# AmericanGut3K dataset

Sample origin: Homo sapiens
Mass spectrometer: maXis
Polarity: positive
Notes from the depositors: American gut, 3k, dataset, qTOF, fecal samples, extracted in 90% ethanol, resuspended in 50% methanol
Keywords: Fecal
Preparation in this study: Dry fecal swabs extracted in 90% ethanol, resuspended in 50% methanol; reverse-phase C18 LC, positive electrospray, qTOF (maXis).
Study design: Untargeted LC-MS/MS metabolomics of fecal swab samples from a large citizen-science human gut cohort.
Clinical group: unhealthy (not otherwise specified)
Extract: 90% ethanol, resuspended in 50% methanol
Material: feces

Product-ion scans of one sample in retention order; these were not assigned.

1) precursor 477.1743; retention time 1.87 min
Vs (over 50%):
477.1752
S (15 to 50%):
128.0013, 258.0662, 276.0784
M (4 to 15%):
112.0821, 113.0578, 115.0905, 130.0690, 138.0501, 146.0123, 166.9944, 171.1089, 174.0037, 200.0522, 201.0086, 210.0449, 211.0484, 218.0630, 218.0867, 220.1146, 224.0320, 228.0541, 234.1300, 235.1526, 242.0989, 246.0549, 255.1320, 258.1542, 280.0601, 294.0818, 298.0768, 347.1268, 388.1175, 403.1057, 419.0441, 475.1560

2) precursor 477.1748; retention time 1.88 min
Vs (over 50%):
477.1759
S (15 to 50%):
258.0627, 276.0728, 294.0897
M (4 to 15%):
127.9994, 146.0116, 200.0560, 202.1101, 218.0668, 236.0840, 256.1276, 277.0760, 368.1235
W (up to 4%):
82.0331, 129.0071, 130.0845, 143.1179, 181.0490, 182.0527, 193.9631, 210.0366, 228.0513, 238.1220, 243.0008, 259.0654, 259.0947, 267.9800, 287.1478, 295.0857, 319.1184, 345.0207, 347.1140, 425.1632, 460.8329, 461.2476, 475.1461

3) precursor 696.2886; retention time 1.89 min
Vs (over 50%):
477.1722
S (15 to 50%):
258.0634, 276.0725, 478.1775
M (4 to 15%):
218.0714, 259.0627, 277.0768, 459.1649, 479.1728
W (up to 4%):
142.0836, 202.0856, 220.1165, 228.0483, 261.0641, 295.0802, 296.0826, 309.0761, 347.1227, 385.1636, 412.1968, 441.1531, 476.1565, 479.0652, 622.0413

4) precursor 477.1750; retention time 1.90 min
Vs (over 50%):
276.0727, 477.1729
S (15 to 50%):
200.0583, 258.0625
M (4 to 15%):
128.0011, 204.0530, 218.0704, 230.0850, 242.0979, 257.0946, 277.0793, 278.0744, 294.0819, 347.1175, 349.2199, 429.1838, 459.1550
W (up to 4%):
86.0949, 146.0121, 183.0359, 211.0370, 212.0931, 216.0888, 225.0382, 233.1392, 236.0697, 246.0664, 259.0667, 260.1599, 268.0649, 294.1149, 295.0896, 308.1708, 349.1081, 442.1506, 475.2307

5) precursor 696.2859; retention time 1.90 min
Vs (over 50%):
477.1743
S (15 to 50%):
276.0709, 478.1775
M (4 to 15%):
258.0636, 294.0809, 459.1671, 481.1816
W (up to 4%):
201.9979, 218.0663, 228.0486, 243.0791, 277.0785, 278.0718, 347.1078, 475.0900, 479.1817

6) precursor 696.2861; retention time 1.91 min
Vs (over 50%):
477.1758
S (15 to 50%):
258.0627, 276.0735, 478.1789
M (4 to 15%):
127.9998, 200.0582, 218.0681, 294.0883, 347.1035, 459.1615, 479.1803, 481.1832
W (up to 4%):
210.0365, 228.0523, 236.0854, 278.0777, 377.1656, 441.1677, 463.1808, 474.9876, 494.2021

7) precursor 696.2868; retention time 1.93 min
Vs (over 50%):
477.1755
S (15 to 50%):
258.0630, 276.0745, 478.1759
M (4 to 15%):
236.0857, 294.0836, 479.1827
W (up to 4%):
200.0585, 218.0704, 228.0459, 347.1134, 459.1728

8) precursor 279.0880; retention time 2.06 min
Vs (over 50%):
279.0886
M (4 to 15%):
136.0744, 220.0778, 251.0887
W (up to 4%):
83.0461, 100.9900, 119.0014, 135.0634, 137.0784, 152.0253, 155.0752, 159.0596, 162.0906, 163.0253, 163.0592, 171.1446, 174.1035, 178.0439, 179.0498, 180.0183, 183.0546, 189.0424, 192.0540, 207.0564, 210.0667, 219.0696, 221.0738, 233.0701, 234.1115, 248.0681, 252.0838, 261.0810, 262.0775, 263.1465, 267.0449, 277.0717

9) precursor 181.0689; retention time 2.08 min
Vs (over 50%):
181.0693
S (15 to 50%):
138.0652
M (4 to 15%):
78.9670, 86.0939, 115.0520, 125.0526, 129.0980, 135.0660, 138.0936, 147.1143, 149.0173, 156.9709, 163.0551, 163.9383, 174.0496
W (up to 4%):
97.9633, 121.0614, 156.0703

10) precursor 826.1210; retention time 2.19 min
Vs (over 50%):
622.0264
S (15 to 50%):
188.0688, 205.0964
M (4 to 15%):
146.0606, 477.9904, 540.0093, 623.0251
W (up to 4%):
189.0733, 206.1024, 227.9207, 269.9378, 393.9705, 395.9661, 455.9820, 475.9910, 528.1605, 558.0229, 624.0416

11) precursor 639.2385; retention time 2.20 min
Vs (over 50%):
188.0682, 205.0932
S (15 to 50%):
189.0730
M (4 to 15%):
144.0797, 146.0581, 166.0797, 188.0320, 188.0981, 206.0788, 206.0995, 207.0945, 239.1082, 247.0554, 363.1520, 392.0984, 393.1405, 397.1167, 409.1610, 505.2342, 560.1548
W (up to 4%):
190.0768, 192.0282, 274.0460, 282.9973, 283.1019, 288.1196, 315.1431, 316.1444, 351.0560, 370.1661, 379.1314, 383.1916, 412.0443, 413.1298, 564.1184, 636.3333

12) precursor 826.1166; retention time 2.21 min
Vs (over 50%):
622.0286
S (15 to 50%):
188.0698, 205.0955, 623.0339
M (4 to 15%):
189.0699, 206.0977, 540.0067
W (up to 4%):
146.0573, 243.9389, 331.9489, 477.9932, 558.0193

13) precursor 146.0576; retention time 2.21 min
Vs (over 50%):
118.0632, 146.0574
M (4 to 15%):
87.0172, 99.0614, 122.0509, 137.0592
W (up to 4%):
125.9589

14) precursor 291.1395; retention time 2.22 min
Vs (over 50%):
291.1386
M (4 to 15%):
109.0243, 121.0727, 127.0865, 131.0446, 149.0690, 150.0585, 152.0874, 152.1085, 191.0885, 194.0732, 197.0842, 211.0919, 217.0789, 217.1015, 228.0795, 233.1018, 246.1569, 248.1431, 254.0643, 254.1422, 279.0550, 289.1182, 289.1768
W (up to 4%):
99.0433, 116.9758, 136.0701, 148.0573, 162.0969, 175.0742, 193.1008, 210.0679, 231.1136, 232.1612, 239.1473, 289.0824

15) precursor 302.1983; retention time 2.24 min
Vs (over 50%):
302.1958
S (15 to 50%):
102.0893, 123.1138, 159.1145, 185.1645, 187.1079, 213.1568
M (4 to 15%):
89.0580, 110.0703, 124.1193, 128.1023, 137.0901, 138.0674, 140.9984, 162.0876, 174.0845, 185.0833, 189.1246, 200.1289, 201.0950, 218.9854, 224.0914, 231.9798, 237.0486, 243.0754, 272.1696, 273.1844, 278.3160, 283.1351, 283.1652, 284.1054, 295.7375, 299.0514, 300.0851, 300.1189, 300.1736

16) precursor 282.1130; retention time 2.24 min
Vs (over 50%):
123.0768
S (15 to 50%):
110.0697, 124.0849
M (4 to 15%):
87.0475, 96.0430, 97.0270, 107.0843, 111.0752, 116.0644, 120.0783, 125.0555, 125.0825, 128.0710, 133.0731, 136.0705, 140.1449, 142.0939, 151.0955, 163.0825, 166.0847, 175.1378, 184.0941, 190.1383, 191.0794, 203.0667, 204.1169, 209.1071, 218.0802, 221.1444, 246.0840, 249.1262, 253.0845, 253.1117, 266.1836, 271.0374, 280.1516

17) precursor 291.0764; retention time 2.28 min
Vs (over 50%):
289.0868
S (15 to 50%):
291.0802
M (4 to 15%):
114.0534, 142.0499, 159.0730, 177.0436, 195.0500, 222.0141, 231.0795, 249.0382, 275.1194, 289.1688
W (up to 4%):
86.0923, 123.0890, 124.0441, 129.1005, 132.1055, 136.0720, 139.0491, 147.0886, 152.0651, 159.0406, 176.0890, 176.9811, 182.0741, 189.0432, 200.1061, 203.0171, 203.0519, 204.1174, 207.0517, 225.1060, 227.1129, 232.0865, 244.1585, 271.1101

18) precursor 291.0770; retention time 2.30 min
Vs (over 50%):
289.0886
M (4 to 15%):
231.0825
W (up to 4%):
159.0346, 177.0451, 249.0455

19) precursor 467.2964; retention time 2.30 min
Vs (over 50%):
229.1537
S (15 to 50%):
116.0679
M (4 to 15%):
230.1556, 291.0750
W (up to 4%):
86.0960, 153.1014, 215.0860, 231.1669, 274.1167, 277.0894, 295.1362, 365.8892

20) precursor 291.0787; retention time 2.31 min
Vs (over 50%):
289.0874
S (15 to 50%):
291.0811
M (4 to 15%):
231.0801
W (up to 4%):
133.0152, 189.1218, 239.0764

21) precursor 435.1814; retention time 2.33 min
Vs (over 50%):
435.1838
S (15 to 50%):
173.0902
M (4 to 15%):
87.0530, 109.0996, 123.0754, 124.0873, 145.0614, 150.0580, 159.1170, 162.0529, 173.9671, 179.1136, 180.9901, 184.1143, 208.1170, 217.0745, 223.0963, 225.0654, 228.1725, 244.1440, 258.0327, 279.1669, 284.0787, 287.1121, 291.0539, 292.0763, 358.1204, 361.1487, 375.0854, 379.2454, 382.8134, 406.1566, 417.1971, 429.1531, 433.1501, 433.2257

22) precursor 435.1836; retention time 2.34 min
Vs (over 50%):
435.1863
M (4 to 15%):
86.0950, 120.0653, 122.0525, 124.0883, 132.0987, 137.0950, 145.0566, 173.0898, 175.0609, 194.0497, 203.1250, 218.1599, 229.1576, 233.0756, 233.1204, 255.1281, 263.1135, 278.1256, 279.1089, 290.1284, 300.1155, 302.1323, 308.1060, 326.0856, 340.1324, 341.1028, 344.1123, 351.2173, 375.0353, 390.2547, 395.1101, 426.2662, 432.2105, 433.1166, 433.1550

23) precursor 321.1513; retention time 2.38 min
Vs (over 50%):
303.1396, 319.1335, 321.1489
M (4 to 15%):
153.0645, 159.0242, 163.1634, 165.1021, 175.0822, 181.1012, 193.0691, 201.1124, 202.0714, 204.0948, 217.8592, 219.1281, 220.0450, 236.9596, 246.0580, 247.1390, 261.1225, 265.1296, 267.1222, 279.0051, 319.1920
W (up to 4%):
125.0675, 162.0373, 166.0971, 169.0934, 170.0756, 183.9753, 184.1101, 186.1312, 197.0710, 219.0693, 221.1142, 261.9978

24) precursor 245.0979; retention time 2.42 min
Vs (over 50%):
245.0970
M (4 to 15%):
101.0719, 102.0497, 109.1001, 160.0712, 185.0744, 187.0903, 227.1049
W (up to 4%):
84.0774, 85.0250, 99.0549, 102.0694, 110.0588, 117.9721, 129.0500, 137.1082, 142.0817, 147.1163, 151.0034, 158.0817, 165.0729, 168.0858, 170.0534, 172.1497, 175.1137, 186.0489, 187.0141, 198.1212, 201.1245, 209.0382, 211.1002, 217.1611, 232.9875, 235.0499

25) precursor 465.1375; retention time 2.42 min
Vs (over 50%):
465.1370
M (4 to 15%):
117.0705, 155.0338, 237.0851, 255.0764, 323.1367, 336.1218, 462.2230, 463.1606, 463.2185
W (up to 4%):
116.0687, 129.9328, 135.0539, 137.0407, 151.0319, 159.1126, 164.0684, 173.1220, 177.0390, 185.1312, 195.0572, 196.1046, 215.0837, 217.1569, 223.1496, 225.0720, 231.1645, 243.1110, 247.0991, 254.0979, 290.1558, 298.0702, 302.0938, 349.1763, 419.2053, 450.1108

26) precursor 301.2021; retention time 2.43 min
Vs (over 50%):
283.1730
S (15 to 50%):
89.0580, 133.0839
M (4 to 15%):
177.1115, 284.1758
W (up to 4%):
195.1212, 239.1454, 285.1770

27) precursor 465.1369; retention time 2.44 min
Vs (over 50%):
465.1367
S (15 to 50%):
183.1067, 385.1400, 462.2229
M (4 to 15%):
128.1057, 131.0509, 141.0996, 154.0566, 167.1023, 176.1014, 180.9189, 190.0535, 208.0933, 215.1357, 219.0773, 244.1275, 247.1019, 261.1233, 278.0888, 288.1463, 304.1644, 324.1075, 363.8861, 366.1166, 367.1533, 371.1748, 383.2353, 387.1994, 391.1977, 406.2041, 422.0262, 437.2069, 448.2016, 462.1695, 463.1104, 463.1815

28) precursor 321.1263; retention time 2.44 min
Vs (over 50%):
319.1349, 321.1284
M (4 to 15%):
175.1187, 209.0897, 261.1293, 263.0955, 303.1420
W (up to 4%):
93.0327, 108.0424, 115.0379, 126.0843, 128.0708, 132.0422, 155.0687, 169.0387, 171.0427, 192.1069, 200.9865, 210.1201, 212.1025, 213.1161, 215.0983, 219.0751, 222.0941, 230.0828, 231.1614, 232.1294, 238.1378, 257.1515, 264.1047, 274.1490, 276.1068, 284.1786, 298.0762, 302.1153, 319.2453

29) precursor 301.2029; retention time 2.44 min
Vs (over 50%):
283.1733
S (15 to 50%):
89.0580, 133.0837
M (4 to 15%):
177.1097, 284.1765
W (up to 4%):
195.1195, 239.1478, 285.1784

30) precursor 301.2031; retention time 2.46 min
Vs (over 50%):
283.1731
S (15 to 50%):
89.0579, 133.0839
M (4 to 15%):
177.1099, 284.1767
W (up to 4%):
195.1212, 239.1459, 285.1783

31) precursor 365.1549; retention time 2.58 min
Vs (over 50%):
365.1554
S (15 to 50%):
363.1592
M (4 to 15%):
277.0924, 305.1588
W (up to 4%):
83.0821, 95.0545, 120.0799, 131.0155, 136.0561, 155.0750, 158.1144, 183.0780, 187.1458, 189.0436, 193.9034, 195.1202, 207.0476, 208.0572, 217.1483, 223.1449, 227.1073, 240.1088, 249.1399, 251.0705, 253.1405, 260.0983, 264.1462, 277.1334, 313.1248, 339.1484, 344.8401, 345.1560, 346.1237, 346.1684, 347.1722, 348.1451

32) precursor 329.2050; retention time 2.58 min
Vs (over 50%):
89.0579, 133.0838, 327.1994
S (15 to 50%):
177.1095
M (4 to 15%):
90.0615, 134.0870, 178.1128, 221.1358, 239.1472, 283.1729, 329.2075
W (up to 4%):
87.0429, 158.1158, 195.1195

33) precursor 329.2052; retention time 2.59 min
Vs (over 50%):
89.0579, 133.0839, 327.1995
S (15 to 50%):
177.1102
M (4 to 15%):
90.0608, 134.0871, 178.1144, 221.1363, 239.1465, 283.1735, 329.2060
W (up to 4%):
87.0425, 195.1206

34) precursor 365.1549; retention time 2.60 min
Vs (over 50%):
363.1609
M (4 to 15%):
305.1552, 365.1584

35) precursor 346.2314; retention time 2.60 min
Vs (over 50%):
327.1993
S (15 to 50%):
89.0581, 133.0838, 177.1102, 328.2031
M (4 to 15%):
134.0872, 183.0763, 221.1358, 329.2051, 344.2271
W (up to 4%):
90.0615, 178.1139, 239.1461, 283.1741

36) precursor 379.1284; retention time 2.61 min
Vs (over 50%):
377.1405
S (15 to 50%):
319.1346
M (4 to 15%):
379.1340

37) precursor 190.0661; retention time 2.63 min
Vs (over 50%):
190.0651
S (15 to 50%):
161.0632
M (4 to 15%):
126.0430, 139.0490, 168.0502
W (up to 4%):
117.0397, 130.0460, 133.0163, 141.0538, 143.0005, 145.0170, 146.0437, 147.0507, 148.0522, 148.9644, 149.0409, 149.1957, 160.0750, 162.0693, 162.0864, 163.0258, 167.2093, 167.9842, 171.1001

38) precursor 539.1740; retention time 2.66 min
Vs (over 50%):
539.1736
M (4 to 15%):
256.7427, 377.1409, 419.2209, 437.2319, 500.0944, 536.2338, 536.2772, 537.2037
W (up to 4%):
81.0686, 86.0950, 120.0764, 129.1013, 157.0826, 169.0990, 173.1225, 177.1085, 202.0440, 229.1128, 229.1565, 237.0127, 243.0912, 248.1016, 302.3381, 313.0945, 322.1115, 366.1197, 377.0934, 379.1535, 438.2281, 441.2169, 442.2333, 444.1596, 445.2078, 486.2737, 536.2012

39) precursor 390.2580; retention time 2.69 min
Vs (over 50%):
371.2259
S (15 to 50%):
89.0580, 133.0839, 177.1101, 372.2296, 388.2523
M (4 to 15%):
205.0892, 221.1356, 373.2305
W (up to 4%):
134.0869, 178.1130, 265.1640, 283.1716, 327.1999

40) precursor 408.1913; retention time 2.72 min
Vs (over 50%):
349.1813, 408.1907
M (4 to 15%):
350.1850
